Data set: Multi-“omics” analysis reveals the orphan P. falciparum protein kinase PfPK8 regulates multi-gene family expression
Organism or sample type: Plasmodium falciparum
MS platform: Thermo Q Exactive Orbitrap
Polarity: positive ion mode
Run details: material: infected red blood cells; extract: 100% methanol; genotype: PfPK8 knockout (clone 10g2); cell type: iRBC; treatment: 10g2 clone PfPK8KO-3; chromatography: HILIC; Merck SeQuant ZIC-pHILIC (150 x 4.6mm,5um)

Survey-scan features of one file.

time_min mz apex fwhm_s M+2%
26.75 360.814 1.4e5 39 -
26.76 622.727 1.7e5 21 -
26.85 298.813 2.9e5 41 -
26.87 94.923 1.5e5 17 -
26.89 176.892 2.8e5 15 -
26.89 140.917 1.5e5 21 -
26.92 454.697 1.9e5 14 -
26.92 416.742 1.9e5 14 -
26.92 876.570 1.7e5 20 -
26.93 96.928 9.5e5 19 -
26.93 138.919 8.9e5 24 -
26.93 476.744 7.4e5 14 51
26.93 538.744 4.9e5 15 51
26.93 234.840 4.7e5 16 -
26.93 414.743 4.4e5 14 -
26.93 738.657 4.1e5 15 65
26.93 452.699 3.5e5 14 -
26.93 776.613 2.8e5 18 80
26.93 180.871 2.6e5 16 -
26.93 838.614 2.2e5 16 -
26.93 878.568 1.7e5 16 45
26.95 338.832 1.1e6 17 30
26.95 638.701 8.6e5 16 54
26.95 250.051 7.0e5 28 13
26.95 676.657 5.0e5 16 -
26.95 576.700 4.5e5 15 -
26.95 678.655 3.2e5 16 -
26.95 238.876 2.8e5 17 -
26.95 840.612 1.8e5 15 31
26.97 438.788 7.7e5 16 38
26.97 370.753 4.9e5 13 -
26.97 372.752 2.2e5 14 -
26.97 578.699 2.2e5 17 -
26.97 514.700 2.1e5 14 59
26.97 614.656 1.4e5 14 -
26.98 176.859 2.9e5 15 -
27.02 94.935 1.5e5 13 -
27.07 221.042 1.8e5 69 -
27.32 233.042 1.5e5 86 -
27.37 282.840 1.2e5 17 -
27.58 144.927 3.1e5 34 -
27.70 123.040 1.4e5 38 -
27.70 128.953 1.3e5 26 -
27.73 166.050 2.3e5 40 -
27.82 223.096 7.5e5 13 -
27.82 177.091 2.0e5 776 -
27.84 256.154 1.4e5 7 -
27.86 239.128 1.1e6 10 -
27.86 161.096 8.7e5 16 -
27.86 183.065 8.3e5 10 -
27.86 165.055 7.8e5 10 -
27.86 294.206 5.9e5 10 -
27.86 221.117 5.8e5 10 -
27.86 277.180 5.1e5 10 -
27.86 333.146 4.2e5 11 7
27.86 203.107 3.9e5 10 -
27.86 340.248 3.6e5 7 -
27.86 244.190 1.7e5 8 -
27.86 123.044 1.6e5 10 -
27.86 317.172 1.3e5 11 -
27.88 268.191 7.2e5 813 -
27.88 312.217 6.0e5 10 -
27.88 171.113 4.6e5 31 -
27.88 104.071 3.3e5 18 -
27.88 415.245 1.7e5 10 -
27.88 183.086 1.7e5 15 -
27.88 238.144 1.6e5 8 -
27.88 295.191 1.6e5 11 -
27.88 172.116 1.5e5 10 -
27.88 307.212 1.3e5 19 -
27.90 243.196 1.9e5 12 -
27.90 459.271 1.5e5 12 -
27.91 151.096 2.7e5 19 -
27.91 334.751 2.3e5 18 -
27.93 212.113 3.5e5 17 -
27.93 205.068 1.3e5 15 -
27.97 734.568 1.3e5 17 -
27.98 196.105 1.4e5 108 -
28.00 179.107 5.3e5 366 -
28.00 177.127 4.6e5 786 -
28.00 224.128 1.5e5 32 -
28.02 251.164 3.7e5 241 -
28.02 382.780 2.0e5 11 -
28.03 447.835 3.6e5 15 -
28.03 167.034 1.4e5 16 -
28.03 462.331 1.3e5 7 -
28.06 426.975 1.9e5 9 -
28.06 351.586 1.9e5 11 -
28.06 1030.803 1.3e5 13 -
28.06 113.060 1.3e5 5 -
28.08 461.833 2.9e5 14 -
28.08 234.077 2.9e5 17 -
28.08 1004.788 1.7e5 15 -
28.08 155.106 1.4e5 14 -
28.08 745.557 1.4e5 16 -
28.09 413.297 4.2e5 7 -
28.09 413.791 2.2e5 18 -
28.09 202.144 1.5e5 8 -
28.12 175.096 3.8e5 12 -
28.12 426.640 2.3e5 15 -
28.12 115.075 2.2e5 9 -
28.12 527.375 2.1e5 19 -
28.12 469.838 2.1e5 9 -
28.12 190.144 1.5e5 11 -
28.12 484.350 1.5e5 5 -
28.12 157.086 1.4e5 13 -
28.12 197.128 1.3e5 6 -
28.13 194.118 3.9e5 14 -
28.13 250.051 3.3e5 19 -
28.13 324.228 2.5e5 7 -
28.13 308.279 1.9e5 4 -
28.13 437.314 1.9e5 10 -
28.15 349.766 5.1e5 22 -
28.15 123.055 3.5e5 63 -
28.15 397.284 3.1e5 14 -
28.15 400.244 2.5e5 12 -
28.15 760.585 2.2e5 18 -
28.15 204.123 2.1e5 10 -
28.15 146.100 2.1e5 7 -
28.15 253.191 1.9e5 11 -
28.15 244.154 1.7e5 6 -
28.16 304.248 8.8e5 14 -
28.16 234.134 4.5e5 17 -
28.16 283.238 3.1e5 17 -
28.16 177.055 3.0e5 10 -
28.16 215.128 3.0e5 17 -
28.16 239.139 2.3e5 63 -
28.16 222.149 2.0e5 8 -
28.18 199.169 5.2e5 15 -
28.18 227.199 5.1e5 7 -
28.18 217.180 4.0e5 12 -
28.18 267.172 3.0e5 11 -
28.18 244.191 2.9e5 10 -
28.18 287.221 2.7e5 13 -
28.18 123.080 2.5e5 16 -
28.18 318.191 2.5e5 10 -
28.18 370.295 2.5e5 12 -
28.18 232.154 2.4e5 16 -
28.18 230.139 1.4e5 11 -
28.18 182.154 1.4e5 8 -
28.18 309.217 1.3e5 7 -
28.19 310.243 3.6e5 9 -
28.19 399.250 3.1e5 16 -
28.19 299.233 2.9e5 11 -
28.19 354.238 1.5e5 10 -
28.19 352.305 1.5e5 8 -
28.19 111.117 1.4e5 7 -
28.21 149.023 1.4e6 22 -
28.21 229.155 1.2e6 14 -
28.21 384.311 9.0e5 15 -
28.21 186.149 7.4e5 12 -
28.21 243.206 6.7e5 15 -
28.21 163.075 6.1e5 13 -
28.21 378.212 5.2e5 12 -
28.21 170.154 5.0e5 24 -
28.21 230.175 4.9e5 14 -
28.21 350.923 4.4e5 5 -
28.21 188.128 4.0e5 9 -
28.21 212.164 3.7e5 9 -
28.21 163.133 3.6e5 8 -
28.21 214.180 3.5e5 17 -
28.21 288.253 3.3e5 14 -
28.21 370.271 2.3e5 8 -
28.21 153.091 1.5e5 7 -
28.23 412.796 1.1e6 16 -
28.23 526.374 1.0e6 22 -
28.23 360.181 8.3e5 17 -
28.23 116.107 8.2e5 11 -
28.23 114.091 7.9e5 13 -
28.23 343.154 6.9e5 9 -
28.23 301.248 6.4e5 11 -
28.23 130.966 6.2e5 16 -
28.23 111.044 5.9e5 9 -
28.23 226.180 5.9e5 30 -
28.23 323.233 5.8e5 14 -
28.23 217.107 5.6e5 41 -
28.23 124.087 5.5e5 14 -
28.23 102.091 5.5e5 4 -
28.23 812.540 5.0e5 13 -
28.23 172.133 4.8e5 4 -
28.23 225.160 4.3e5 21 -
28.23 228.196 4.3e5 5 -
28.23 195.122 4.1e5 8 -
28.23 199.152 4.1e5 11 -
28.23 169.086 4.0e5 11 -
28.23 342.259 4.0e5 6 -
28.23 116.070 4.0e5 10 -
28.23 334.186 3.9e5 9 -
28.23 316.286 3.7e5 9 -
28.23 205.086 3.4e5 11 -
28.23 194.154 3.3e5 10 -
28.23 122.096 2.2e5 8 -
28.23 281.222 2.2e5 7 -
28.23 245.150 2.0e5 9 -
28.23 150.112 2.0e5 7 -
28.23 246.170 1.9e5 8 -
28.23 143.070 1.7e5 12 -
28.23 201.185 1.7e5 11 -
28.23 262.165 1.6e5 6 -
28.23 488.359 1.6e5 8 -
28.23 133.072 1.5e5 8 -
28.23 218.139 1.5e5 8 -
28.23 111.080 1.4e5 9 -
28.23 174.149 1.4e5 10 -
28.24 349.265 1.3e6 13 -
28.24 183.078 5.7e5 21 -
28.24 248.149 5.5e5 9 -
28.24 619.479 5.3e5 11 -
28.24 317.243 4.0e5 5 -
28.24 219.187 3.8e5 11 -
28.24 362.216 3.4e5 8 -
28.24 428.336 2.2e5 11 -
28.24 183.101 1.9e5 13 -
28.24 216.195 1.6e5 10 -
28.26 680.391 5.6e5 5 -
28.26 196.133 1.7e5 8 -
28.26 271.202 1.6e5 6 -
28.26 241.155 1.4e5 12 -
28.27 311.233 5.5e5 14 -
28.27 354.283 4.6e5 8 -
28.27 356.256 4.2e5 19 -
28.27 181.122 2.1e5 8 -
28.29 249.136 4.8e5 5 -
28.29 461.341 4.4e5 6 -
28.29 280.264 2.3e5 7 -
28.30 247.165 1.3e6 34 -
28.30 368.316 8.8e5 12 -
28.30 354.301 7.9e5 12 -
28.30 788.544 7.7e5 7 -
28.30 453.447 5.9e5 9 -
28.30 229.191 5.4e5 19 -
28.30 298.273 5.3e5 5 -
28.30 762.530 3.8e5 11 -
28.30 210.149 2.6e5 13 -
28.30 87.840 2.4e5 13 -
28.30 258.170 1.9e5 8 -
28.30 288.181 1.8e5 12 -
28.32 605.551 8.4e5 23 -
28.32 193.142 7.3e5 12 -
28.32 716.521 2.7e5 13 -
28.33 213.160 9.5e5 21 -
28.33 209.165 7.7e5 20 -
28.33 329.244 5.7e5 9 -
28.33 865.576 5.7e5 6 -
28.33 742.535 4.5e5 8 -
28.33 156.138 2.8e5 15 -
28.33 464.837 2.7e5 13 -
28.33 711.503 2.5e5 6 -
28.35 453.239 9.9e5 12 -
28.35 498.402 8.3e5 13 -
28.35 224.164 2.1e5 13 -
28.36 679.412 1.2e6 6 -
28.36 435.332 6.5e5 9 -
28.36 213.178 5.5e5 19 -
28.36 452.334 5.4e5 7 -
28.36 539.416 3.1e5 26 -
28.36 787.669 2.7e5 8 -
28.38 340.191 1.2e6 16 -
28.38 679.664 1.1e6 12 -
28.38 464.333 9.7e5 21 -
28.38 187.144 6.1e5 4 -
28.38 734.567 5.9e5 14 -
28.38 383.297 5.8e5 16 -
28.38 207.159 2.9e5 11 -
28.38 324.228 2.9e5 9 -
28.38 693.488 2.3e5 8 -
28.39 339.753 8.6e5 13 -
28.39 457.339 8.1e5 20 -
28.39 221.175 7.9e5 14 -
28.39 683.521 6.2e5 14 -
28.39 347.751 6.0e5 13 -
28.39 100.109 2.9e5 36 -
28.39 385.244 2.9e5 16 -
28.39 85.189 2.8e5 39 -
28.39 280.264 2.3e5 7 -
28.41 732.553 6.3e5 14 -
28.41 437.314 5.5e5 7 -
28.41 97.684 3.1e5 33 -
28.43 272.197 9.8e5 33 -
28.43 359.238 7.4e5 18 -
28.43 211.144 6.8e5 8 -
28.43 146.980 6.0e5 9 -
28.43 328.260 5.3e5 25 -
28.43 215.165 3.4e5 6 -
28.44 475.325 1.3e6 11 -
28.44 677.496 9.8e5 23 -
28.44 760.584 9.5e5 54 -
28.44 113.334 8.9e5 30 -
28.44 314.245 7.6e5 12 -
28.44 334.761 7.4e5 17 -
28.44 208.169 6.9e5 10 -
28.44 718.475 6.5e5 21 -
28.44 227.200 5.9e5 9 -
28.44 452.360 5.8e5 15 -
28.44 130.123 5.6e5 11 -
28.44 226.144 5.5e5 20 -
28.44 703.499 3.1e5 12 -
28.46 461.856 1.3e6 11 -
28.46 526.374 1.1e6 5 -
28.46 720.548 8.5e5 45 -
28.46 142.122 6.6e5 9 -
28.46 340.094 5.9e5 21 -
28.46 699.545 4.8e5 20 -
28.46 299.235 2.7e5 18 -
28.47 201.160 3.2e5 38 -
28.47 413.298 3.1e5 6 -
28.49 627.432 9.5e5 25 -
28.49 473.334 5.9e5 10 -
28.49 484.350 5.8e5 13 -
28.49 472.323 4.7e5 7 -
28.49 349.766 2.8e5 9 -
28.49 250.188 2.2e5 8 -
28.50 412.806 1.5e6 18 -
28.50 717.466 1.4e6 16 -
28.50 451.328 1.2e6 29 -
28.50 905.677 1.2e6 11 -
28.50 340.328 1.0e6 16 -
28.50 467.323 9.6e5 30 -
28.50 813.683 9.6e5 55 -
28.50 678.501 6.7e5 18 -
28.50 227.152 6.6e5 7 -
28.50 169.876 6.3e5 17 -
28.50 667.510 5.8e5 8 -
28.50 692.523 5.4e5 8 -
28.50 693.490 2.9e5 6 -
28.52 271.226 2.1e5 11 -
28.54 331.755 1.4e6 47 -
28.54 711.502 5.6e5 14 -
28.54 761.586 3.0e5 8 -
28.54 471.321 2.7e5 4 -
28.55 566.928 7.7e5 20 -
28.55 745.557 7.6e5 27 -
28.55 298.212 2.6e5 9 -
28.57 244.174 8.2e5 33 -
28.57 461.341 6.8e5 7 -
28.57 356.257 6.1e5 13 -
28.57 378.212 2.6e5 6 -
28.57 317.242 2.4e5 7 -
28.57 234.134 2.2e5 8 -
28.57 1004.789 2.0e5 8 -
28.57 156.138 1.8e5 11 -
28.57 288.253 1.8e5 5 -
28.58 695.507 1.5e6 14 -
28.58 227.677 1.4e6 9 -
28.58 235.173 1.0e6 10 -
28.58 598.437 9.3e5 7 -
28.58 410.326 8.7e5 11 -
28.58 362.789 7.9e5 8 -
28.58 453.448 6.7e5 11 -
28.58 628.437 5.8e5 14 -
28.58 437.312 4.9e5 8 -
28.58 453.221 3.8e5 9 -
28.58 260.232 3.0e5 10 -
28.58 194.118 2.3e5 7 -
28.60 214.090 1.3e6 14 -
28.60 439.327 7.1e5 6 -
28.60 258.181 6.2e5 15 -
28.60 385.244 4.7e5 7 -
28.60 326.281 2.5e5 9 -
28.60 210.149 2.1e5 16 -
28.60 230.139 1.8e5 5 -
28.61 454.849 1.3e6 22 -
28.61 85.064 9.5e5 40 -
28.61 342.258 8.2e5 13 -
28.61 227.199 6.4e5 10 -
28.61 314.220 5.9e5 14 -
28.61 373.234 5.1e5 10 -
28.63 566.428 9.6e5 20 -
28.63 351.751 8.1e5 5 -
28.63 790.628 7.5e5 11 -
28.63 787.669 5.5e5 8 -
28.63 1030.803 4.6e5 64 -
28.63 355.762 2.6e5 10 -
28.63 616.179 2.3e5 6 -
28.63 299.258 2.2e5 11 -
28.63 182.153 2.0e5 12 -
28.64 302.565 4.3e5 6 -
28.66 186.185 3.9e5 11 -
28.66 470.405 2.4e5 13 -
28.67 453.397 1.4e6 7 -
28.67 679.384 9.3e5 4 -
28.67 342.262 6.4e5 14 -
28.67 340.427 5.7e5 12 -
28.67 333.251 4.6e5 20 -
28.67 340.102 4.2e5 15 -
28.67 215.166 2.6e5 10 -
28.67 788.548 2.3e5 18 -
28.67 245.150 2.3e5 10 -
28.67 163.133 1.7e5 15 -
28.69 347.249 9.9e5 7 -
28.69 343.306 8.6e5 24 -
28.69 235.913 6.9e5 19 -
28.69 233.915 6.3e5 26 -
28.69 100.112 4.9e5 19 -
28.69 734.567 4.5e5 7 -
28.69 349.765 1.8e5 6 -
28.69 370.272 1.4e5 8 -
28.69 85.127 1.3e5 10 -
28.71 143.118 5.3e5 18 -
28.71 485.332 5.3e5 33 -
